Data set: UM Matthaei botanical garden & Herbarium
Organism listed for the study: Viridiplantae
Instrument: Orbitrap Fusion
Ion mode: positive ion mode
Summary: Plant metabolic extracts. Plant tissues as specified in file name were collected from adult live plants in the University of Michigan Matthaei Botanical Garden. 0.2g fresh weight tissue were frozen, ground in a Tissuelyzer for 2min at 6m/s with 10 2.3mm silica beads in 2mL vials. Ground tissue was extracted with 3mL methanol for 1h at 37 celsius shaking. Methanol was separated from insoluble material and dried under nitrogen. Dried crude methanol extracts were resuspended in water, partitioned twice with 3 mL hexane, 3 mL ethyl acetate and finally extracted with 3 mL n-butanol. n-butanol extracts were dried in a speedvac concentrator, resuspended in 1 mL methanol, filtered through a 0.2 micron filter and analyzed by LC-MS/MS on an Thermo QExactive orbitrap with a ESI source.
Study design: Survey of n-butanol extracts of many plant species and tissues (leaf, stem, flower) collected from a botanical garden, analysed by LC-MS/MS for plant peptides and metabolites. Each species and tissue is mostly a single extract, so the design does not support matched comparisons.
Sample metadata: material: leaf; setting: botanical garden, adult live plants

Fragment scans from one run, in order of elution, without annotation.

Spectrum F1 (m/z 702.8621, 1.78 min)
90.9771|6.75
158.9641|13.26
226.9513|100.00
294.9388|6.09
362.9261|18.38
430.9141|4.92

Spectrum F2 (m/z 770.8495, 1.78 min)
90.9771|6.94
158.9642|11.87
226.9513|100.00
294.9389|5.80
362.9261|23.62
430.9135|10.45

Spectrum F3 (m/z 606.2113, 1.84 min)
134.0325|53.17
250.0796|100.00
379.1208|49.54

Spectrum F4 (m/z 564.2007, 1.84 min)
134.0325|19.09
250.0796|42.24
335.3778|4.64
337.1100|100.00

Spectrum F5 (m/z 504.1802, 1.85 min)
134.0324|16.67
250.0796|61.38
252.0679|5.19
277.0892|100.00
326.1010|4.39
333.0937|24.22
348.0992|10.52

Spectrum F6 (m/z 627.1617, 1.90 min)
180.2145|5.03
226.9519|5.69
239.0034|6.11
257.0133|8.00
275.0240|10.47
281.0136|8.98
299.0237|21.94
313.0404|40.43
317.0344|11.63
325.0405|8.80
331.0493|10.94
335.3442|10.94
335.3817|10.85
339.0566|6.29
343.0509|7.92
383.0437|29.79
397.0595|7.38
401.0560|41.97
415.0716|73.54
419.8213|5.21
433.0818|100.00
463.8474|5.45
549.2780|7.57

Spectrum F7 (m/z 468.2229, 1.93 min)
132.1021|9.66
137.0595|4.26
147.0442|6.28
149.0600|6.54
155.0702|10.82
167.0702|100.00
175.0756|10.03
179.0703|11.90
191.0705|7.97
205.0859|9.58
209.0807|20.79
227.0912|74.27
329.1372|10.19
341.1385|8.45
357.1325|6.98
359.1477|9.23
389.1595|13.75
468.2241|4.35

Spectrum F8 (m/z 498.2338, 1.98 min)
167.0702|100.00
177.0547|6.26
209.0804|25.05
227.0911|66.16
292.1386|6.18
335.3376|7.09

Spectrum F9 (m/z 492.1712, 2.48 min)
85.0290|7.05
163.0390|24.87
189.0545|6.69
193.0491|26.15
231.0645|5.18
235.0598|21.33
259.0595|11.94
277.0703|6.74
295.0811|100.00
335.3536|6.88

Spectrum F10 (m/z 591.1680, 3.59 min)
185.0417|5.18
249.0520|14.49
267.0616|8.14
321.0578|17.42
335.2267|8.80
385.1258|3.38
424.2473|4.31
424.2982|4.41
429.1148|77.10
591.1672|100.00

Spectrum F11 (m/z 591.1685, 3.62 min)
82.9377|2.81
185.0415|4.72
249.0511|8.31
267.0619|10.06
275.0878|3.49
321.0580|18.41
335.3006|7.34
429.1151|66.11
430.8899|3.27
541.0698|3.92
554.0489|3.44
591.1668|100.00

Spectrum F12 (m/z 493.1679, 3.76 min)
58.0597|0.66
64.9835|0.77
205.0469|15.94
249.0722|1.30
266.0757|10.74
267.0836|2.38
438.7078|0.93
445.1427|1.36
493.1675|100.00

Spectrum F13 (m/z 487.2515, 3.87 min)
82.9691|1.11
98.9762|2.72
119.0778|1.32
158.9963|13.88
163.0387|2.11
177.0072|7.98
219.0180|3.03
242.9850|1.36
243.8846|1.60
269.0703|3.13
307.1895|3.81
309.2044|1.53
321.1030|3.74
335.3184|3.71
339.1111|13.93
344.0914|1.50
357.1245|1.58
364.1968|1.30
381.1233|4.40
441.1470|5.61
459.1571|2.27
487.2535|100.00

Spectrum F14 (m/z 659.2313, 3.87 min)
52.9227|3.00
82.9307|3.98
205.0472|29.03
249.8497|3.63
335.2125|7.05
335.2478|10.27
335.2885|4.71
462.1508|6.19
610.2827|5.26
659.2295|100.00

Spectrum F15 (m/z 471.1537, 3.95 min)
85.0653|4.59
158.9967|7.14
177.0068|4.70
305.1058|46.39
323.1164|45.61
341.1264|6.69
365.1266|18.48
425.1480|100.00
443.1586|38.60
471.1554|19.47

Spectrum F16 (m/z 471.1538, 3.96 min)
85.0651|8.54
158.9963|5.68
219.0172|4.22
305.1057|41.11
323.1161|38.26
341.1272|5.04
365.1282|7.42
425.1480|100.00
443.1585|52.29
471.1547|22.75

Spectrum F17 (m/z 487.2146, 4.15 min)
100.1125|12.31
163.0389|8.47
294.1057|5.90
297.1018|4.80
307.1887|7.86
325.1412|5.65
333.0788|100.00
335.0956|26.02
369.1883|4.22
441.1418|56.38
459.1527|28.42
487.2112|73.37

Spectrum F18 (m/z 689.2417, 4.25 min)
64.9129|3.42
88.0982|3.87
97.9716|4.05
201.9020|4.05
205.0473|60.11
251.1262|4.51
263.2242|4.24
266.7103|4.35
279.0838|8.92
315.3134|4.39
335.2451|5.09
335.2799|8.04
335.3152|4.25
350.2130|4.52
415.1369|11.98
429.1519|12.98
492.1567|8.48
506.3949|4.55
689.2402|100.00

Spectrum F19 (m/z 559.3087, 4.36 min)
179.9492|0.99
200.9132|1.04
203.0527|1.46
251.1593|2.01
261.7174|1.30
287.7328|1.03
311.1830|13.27
379.2436|5.62
381.2605|12.77
425.1420|3.33
559.3092|100.00

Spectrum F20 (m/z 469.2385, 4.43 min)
81.0340|8.28
191.0814|40.14
271.1075|4.37
289.1177|16.66
307.1286|92.68
325.1391|100.00
331.1286|24.71
349.1389|21.30
371.1598|4.90
389.1705|9.56
397.1393|15.80
415.1496|31.62
433.1602|34.84
451.1711|39.01

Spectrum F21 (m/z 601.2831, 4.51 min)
66.8922|2.14
194.1691|2.04
203.0525|16.03
351.1772|26.07
421.2192|50.73
423.2338|2.98
601.2815|100.00

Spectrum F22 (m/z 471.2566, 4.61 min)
107.0858|1.25
153.0917|1.87
219.0174|2.51
237.0287|3.41
291.1931|3.92
323.1184|1.28
341.1232|1.37
381.1230|3.21
425.1477|28.78
443.1586|22.05
471.2567|100.00

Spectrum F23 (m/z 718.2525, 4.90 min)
137.0595|6.30
149.0594|4.85
151.0388|21.80
167.0697|22.03
177.0545|8.90
181.0496|30.66
181.0858|7.01
191.0702|100.00
193.0323|4.65
209.0807|41.26
219.1004|4.94
223.0419|5.69
233.0810|8.07
235.0965|10.16
263.0910|21.63
325.1069|4.62
355.1171|5.39
357.1318|7.93
385.1272|9.45
387.1433|12.95
417.1537|12.34

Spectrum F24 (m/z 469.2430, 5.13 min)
71.0498|28.83
81.0341|14.61
81.0705|31.91
85.0289|29.59
93.0704|19.48
95.0860|24.28
105.0701|20.56
107.0859|26.37
109.1014|57.03
119.0857|22.28
121.1013|25.95
123.1171|20.10
127.0391|16.17
127.1119|45.87
133.1013|26.49
135.1167|36.43
145.1013|17.14
147.1167|34.47
149.1323|14.64
153.1273|28.81
157.1009|15.98
159.1168|39.67
161.1325|17.43
171.1166|17.00
173.1328|16.24
175.1477|13.15
189.1638|20.95
201.1641|20.46
203.1796|25.44
215.1792|13.45
225.1279|16.35
245.1897|17.35
311.1996|23.21
433.2219|16.43
451.2323|15.83
469.2413|100.00

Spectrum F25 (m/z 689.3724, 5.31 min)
136.0755|5.94
152.0704|8.47
164.0705|31.32
252.0533|1.72
287.1385|16.53
290.1046|1.53
300.3715|1.29
347.1589|5.22
395.1590|2.41
413.1693|1.83
433.5040|1.46
511.3230|5.12
594.0350|1.43
659.3578|1.89
689.3708|100.00

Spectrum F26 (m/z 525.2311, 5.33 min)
245.0622|8.09
259.1665|9.79
261.1830|9.05
277.1780|9.47
287.0373|12.12
289.0527|100.00
347.2551|4.85
481.2410|18.02
525.2295|91.16

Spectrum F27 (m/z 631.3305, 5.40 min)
335.3130|3.10
383.2752|7.10
527.3162|2.41
545.3297|10.99
587.3399|49.73
631.3279|100.00

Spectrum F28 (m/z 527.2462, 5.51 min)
261.1807|0.89
273.1847|3.13
279.1934|3.04
289.0532|1.16
291.1963|1.98
365.2317|3.70
423.2359|0.88
441.2461|2.99
465.2453|6.49
483.2564|21.33
509.2348|20.65
527.2444|100.00

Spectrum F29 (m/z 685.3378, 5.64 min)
201.0368|9.41
203.0523|39.21
329.2433|8.17
331.2606|14.43
347.2571|4.58
377.0692|4.94
379.0843|68.99
509.3088|100.00
667.3668|6.79
685.3436|26.64

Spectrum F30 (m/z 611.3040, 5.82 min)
277.1783|15.38
279.0896|3.86
287.8166|3.12
289.0531|18.03
335.3615|2.96
335.3976|5.38
345.2394|18.85
347.2550|13.98
355.0689|5.83
363.2502|6.62
370.2520|3.28
374.8651|3.33
433.6913|3.26
549.3038|5.56
567.3104|12.90
593.2884|10.31
611.3015|100.00

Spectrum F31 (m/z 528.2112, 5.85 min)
147.1167|4.78
267.1589|100.00
285.1692|23.25

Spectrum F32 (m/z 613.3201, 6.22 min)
101.1333|5.00
357.9434|6.85
365.2661|13.00
403.1354|6.18
527.3183|8.12
569.3300|54.88
595.3017|9.41
613.3182|100.00

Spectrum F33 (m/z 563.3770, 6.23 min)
112.0225|5.99
162.1001|5.09
177.0881|91.65
193.1196|11.94
207.0988|100.00
223.1304|52.39
253.1403|74.71
283.1508|22.55
299.1834|8.56
329.1922|20.35
369.2246|8.94
445.6848|5.76

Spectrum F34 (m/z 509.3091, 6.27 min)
61.9615|2.14
82.9250|2.95
90.8874|2.54
201.0369|9.74
203.0520|4.96
212.1950|2.96
287.0364|13.88
289.0518|18.71
329.2452|11.28
331.2612|19.04
335.3943|4.72
359.2172|2.83
465.2451|7.47
491.2254|10.75
509.3074|100.00

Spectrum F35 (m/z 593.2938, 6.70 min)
207.0989|8.37
253.1399|9.33
287.0379|17.13
289.0530|50.59
315.1526|4.66
327.2299|22.30
329.2451|12.17
336.3831|4.50
345.2400|14.98
355.0692|5.66
549.3033|34.11
575.2808|23.72
593.2916|100.00

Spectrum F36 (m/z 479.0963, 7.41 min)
83.9256|0.88
121.1014|1.20
217.0133|1.13
280.7567|1.00
303.0494|12.49
314.8397|1.10
402.0547|10.41
479.0957|100.00

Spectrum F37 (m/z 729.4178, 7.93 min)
184.0735|20.26
445.2557|16.09
447.2709|12.66
627.3501|100.00
729.4131|28.15

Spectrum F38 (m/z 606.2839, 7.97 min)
163.0754|0.53
181.0856|0.90
388.2715|0.56
406.2821|1.08
424.2946|0.71
459.2176|11.22
460.2247|0.79
505.2644|1.70
519.2375|6.97
531.2400|0.78
534.3312|0.83
546.2615|4.08
547.2715|13.17
552.3368|1.48
563.2621|0.58
570.3501|2.14
574.2578|5.54
578.2930|0.90
588.3590|0.64
591.2615|2.70
606.2841|100.00

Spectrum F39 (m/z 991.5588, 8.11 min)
201.0362|6.55
257.0631|6.88
347.0946|29.22
363.0900|27.59
405.1370|6.72
463.1404|15.88
519.2913|9.11
533.2152|7.46
535.1653|13.05
547.2350|24.57
579.3153|6.77
591.2249|7.81
607.3049|6.68
619.2556|14.42
631.2576|11.92
671.2891|8.80
681.3444|76.37
685.3112|8.00
691.4055|11.29
695.3256|9.03
713.3323|8.15
740.3596|44.53
747.2638|9.03
753.3686|32.52
767.3835|10.33
781.3932|17.70
795.4139|11.02
809.4309|13.75
823.4434|20.08
824.4507|31.32
841.4530|8.23
853.4526|27.00
863.4765|8.95
905.4797|22.84
973.5455|69.48
991.5552|100.00

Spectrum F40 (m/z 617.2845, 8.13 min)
59.0500|2.41
131.1070|3.05
146.9818|2.55
177.0883|39.60
193.1196|32.25
207.0990|9.17
221.0547|3.15
223.1300|31.45
253.1410|8.40
269.1718|4.79
277.1173|17.25
381.1659|1.83
443.1223|4.00
499.1851|3.03
517.1953|5.69
561.2220|3.75
617.2844|100.00
